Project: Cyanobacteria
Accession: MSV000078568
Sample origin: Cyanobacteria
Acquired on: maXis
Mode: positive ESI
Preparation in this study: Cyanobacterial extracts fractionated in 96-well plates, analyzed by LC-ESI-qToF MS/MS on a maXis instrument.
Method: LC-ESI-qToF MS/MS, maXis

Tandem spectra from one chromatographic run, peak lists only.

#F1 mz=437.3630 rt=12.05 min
156.1488 (47), 184.9778 (42), 255.2632 (64), 270.2735 (42), 301.1142 (47), 315.2990 (43), 350.1503 (47), 371.3387 (57),
372.3492 (55), 375.4429 (45), 381.3669 (41), 393.4834 (56), 434.4903 (99), 435.4863 (100)

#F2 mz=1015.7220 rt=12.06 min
227.0565 (19), 233.0585 (11), 266.0920 (12), 330.4003 (13), 363.0968 (16), 595.4929 (16), 811.8457 (100), 812.8477 (55),
813.8415 (14), 814.8452 (15), 861.9016 (19), 879.8611 (12), 880.8466 (12), 947.8908 (15)

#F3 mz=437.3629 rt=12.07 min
235.2485 (51), 252.0091 (49), 305.3164 (52), 371.3530 (43), 373.3818 (59), 375.3419 (40), 403.7902 (64), 419.3795 (50),
434.4114 (75), 434.4941 (100), 434.9694 (53), 435.4281 (49), 435.5182 (49)

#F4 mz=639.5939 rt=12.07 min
108.1343 (28), 145.1720 (27), 147.1925 (28), 172.2001 (25), 201.0485 (22), 227.0612 (26), 229.0773 (22), 287.2943 (28),
329.4083 (22), 511.5934 (22), 553.5909 (23), 569.5935 (67), 637.6714 (22), 637.7172 (100)

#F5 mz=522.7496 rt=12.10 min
133.1697 (43), 170.2137 (49), 175.1858 (52), 355.3927 (45), 358.3556 (60), 372.8505 (50), 437.5133 (44), 464.7431 (57),
486.5496 (47), 519.6178 (100), 520.0696 (45), 520.1108 (47), 520.5838 (74), 520.8426 (50)

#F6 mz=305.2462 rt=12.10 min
121.1323 (64), 223.1379 (51), 252.0960 (47), 272.9435 (51), 303.2582 (100), 303.2932 (88), 303.3491 (40)

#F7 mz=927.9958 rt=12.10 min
227.0657 (32), 239.2443 (28), 335.3879 (32), 431.1173 (36), 591.5527 (69), 615.8316 (28), 629.7988 (42), 671.8112 (28),
861.9102 (100), 862.9160 (94), 863.9271 (48), 864.9249 (44), 864.9772 (32), 870.0107 (27)

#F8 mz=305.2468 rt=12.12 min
281.1960 (47), 303.2623 (100), 303.3166 (43), 303.3500 (49)

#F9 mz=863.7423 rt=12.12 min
271.1210 (20), 329.1934 (28), 441.5234 (28), 547.7531 (18), 583.5517 (63), 584.5417 (24), 605.5638 (39), 606.5501 (25),
607.5605 (49), 859.9762 (27), 860.9686 (33), 861.9178 (100), 862.0347 (18), 862.0958 (18)

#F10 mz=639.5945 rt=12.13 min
197.1012 (53), 260.2959 (48), 261.2659 (48), 290.3575 (47), 303.3450 (60), 379.1646 (52), 381.4119 (59), 531.4928 (47),
569.6101 (100), 575.7997 (51), 591.6025 (54), 606.6989 (57), 635.7570 (47), 637.7328 (54)

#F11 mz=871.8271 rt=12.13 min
227.0674 (13), 244.0772 (11), 460.4638 (13), 532.5278 (17), 533.5257 (38), 534.5272 (38), 585.7341 (11), 592.5680 (72),
593.5797 (100), 594.5871 (24), 595.5869 (12), 678.9426 (11), 870.1090 (18), 870.1727 (15)

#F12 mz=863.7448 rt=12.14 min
201.1688 (15), 227.0612 (17), 265.3088 (13), 441.5205 (18), 583.5396 (38), 584.5427 (23), 607.5505 (14), 797.1761 (15),
859.9748 (19), 860.0456 (14), 860.9640 (43), 861.0775 (14), 861.9027 (100), 862.0787 (18)

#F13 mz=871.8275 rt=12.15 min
227.0668 (11), 431.1255 (11), 463.5266 (9), 485.5502 (11), 533.5162 (59), 534.5193 (19), 592.5587 (63), 593.5676 (100),
594.5730 (41), 595.5735 (18), 745.9562 (12), 769.9502 (10), 870.0224 (11), 870.1559 (15)

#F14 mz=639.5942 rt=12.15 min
156.1646 (39), 159.0417 (38), 174.1860 (42), 228.0655 (42), 234.2794 (42), 259.2683 (42), 304.2401 (43), 379.3690 (40),
391.3741 (42), 569.5955 (88), 570.5915 (49), 609.1672 (43), 637.7129 (100), 637.7947 (57)

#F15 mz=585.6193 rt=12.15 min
119.0257 (41), 159.0465 (48), 182.9219 (38), 190.2155 (41), 227.0631 (100), 227.2710 (36), 279.3333 (61), 280.3354 (36),
451.1325 (39), 523.7444 (37), 537.8432 (71), 567.7532 (39), 582.9035 (51), 583.6903 (36)

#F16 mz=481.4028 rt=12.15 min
207.1967 (32), 243.0576 (42), 262.7668 (35), 267.2966 (56), 293.3211 (32), 344.3013 (35), 396.3232 (34), 439.4861 (33),
441.5130 (100), 464.7872 (37), 479.4166 (35), 479.4679 (72), 479.7435 (37), 479.7784 (38)

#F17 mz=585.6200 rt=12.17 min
227.0570 (100), 279.3239 (71), 363.0937 (49), 448.1154 (49), 537.8366 (53), 538.8389 (49), 551.5912 (44), 582.6888 (58),
582.8875 (40), 582.9274 (40), 583.1072 (63), 583.6230 (88), 583.7416 (48), 583.8980 (39)

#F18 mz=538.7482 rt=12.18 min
240.2103 (10), 267.0918 (10), 281.1851 (16), 300.2076 (20), 318.9547 (10), 327.3842 (19), 416.2332 (14), 492.7889 (12),
494.7711 (15), 495.7677 (12), 496.5548 (11), 522.4111 (11), 536.4276 (12), 536.8328 (100)

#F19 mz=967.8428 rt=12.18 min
159.0436 (14), 385.4213 (13), 593.7819 (14), 628.5240 (13), 629.5409 (23), 630.5370 (15), 662.5754 (16), 688.5815 (29),
689.5930 (100), 690.5975 (42), 691.5955 (40), 812.8683 (13), 902.0168 (13), 966.0005 (15)

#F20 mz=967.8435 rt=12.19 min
181.2129 (12), 522.8403 (12), 597.6462 (13), 605.7602 (11), 629.5339 (30), 630.5427 (31), 631.5510 (12), 688.5829 (27),
689.5918 (100), 690.5900 (37), 691.5927 (20), 692.5908 (16), 729.9429 (12), 903.9809 (12)

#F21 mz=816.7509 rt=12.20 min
155.1876 (14), 227.0594 (29), 271.1098 (26), 431.1166 (15), 457.3099 (13), 556.4798 (15), 557.4749 (14), 584.5345 (35),
585.5441 (21), 626.7325 (14), 812.8465 (73), 813.8500 (100), 814.0437 (13), 814.8528 (72)

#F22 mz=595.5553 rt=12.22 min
227.0020 (50), 343.3035 (100), 353.2580 (39), 363.0173 (48), 516.6248 (38), 525.4088 (99), 525.4603 (62), 538.7078 (48),
547.5753 (39), 592.5936 (63), 592.6715 (49), 593.4747 (50), 593.6574 (61), 593.9644 (50)

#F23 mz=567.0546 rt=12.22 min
159.0013 (61), 203.2012 (15), 227.0056 (100), 238.2320 (14), 363.0156 (67), 364.0168 (22), 405.3364 (15), 431.0125 (39),
432.0293 (14), 497.3342 (14), 508.4029 (15), 537.6967 (16), 564.7457 (18), 565.4948 (20)

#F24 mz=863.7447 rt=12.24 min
201.2191 (22), 227.0116 (37), 363.0161 (32), 583.3949 (100), 584.3970 (69), 607.4109 (34), 839.4108 (22), 859.7441 (53),
860.7496 (38), 860.9216 (31), 860.9919 (28), 861.6826 (56), 861.7353 (41), 861.8422 (41)

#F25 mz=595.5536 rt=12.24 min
227.0003 (71), 243.9970 (98), 257.2725 (80), 295.0130 (68), 297.3140 (54), 311.3385 (56), 331.2767 (64), 337.3532 (55),
349.2850 (57), 388.9379 (60), 525.4172 (100), 553.5549 (56), 592.6551 (73), 593.4866 (70)

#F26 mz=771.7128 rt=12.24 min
227.0069 (100), 229.1745 (17), 230.1788 (17), 244.2830 (18), 266.0320 (19), 371.1935 (18), 431.0180 (44), 499.0258 (41),
567.0223 (28), 702.5738 (18), 738.4788 (17), 745.3249 (17), 769.8059 (19), 770.0151 (21)

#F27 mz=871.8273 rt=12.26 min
441.5406 (3), 455.5366 (3), 533.5195 (60), 534.5237 (24), 535.5282 (6), 566.5692 (3), 567.1616 (3), 592.5623 (44),
593.5705 (100), 594.5723 (33), 595.5725 (12), 869.9590 (3), 870.0875 (3), 870.1494 (3)

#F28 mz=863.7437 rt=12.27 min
160.0513 (25), 227.0615 (24), 441.5191 (32), 583.5391 (100), 584.5440 (26), 585.5380 (24), 596.7704 (22), 607.5472 (68),
727.8110 (22), 811.8792 (21), 859.9641 (27), 860.9709 (76), 861.9096 (21), 861.9688 (28)

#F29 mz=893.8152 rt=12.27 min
227.0632 (8), 235.2194 (9), 347.3969 (9), 363.1217 (10), 539.5102 (100), 540.5155 (42), 540.6146 (9), 541.5215 (13),
627.1665 (10), 811.8643 (10), 812.8747 (11), 827.8490 (9), 890.1116 (11), 891.1130 (19)

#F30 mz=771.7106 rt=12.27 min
159.0432 (59), 221.2305 (24), 227.0641 (100), 363.1084 (19), 431.1304 (31), 436.4886 (18), 499.1484 (25), 499.2961 (18),
567.2080 (22), 635.2047 (18), 637.7184 (20), 689.8891 (19), 769.9420 (20), 770.0583 (18)
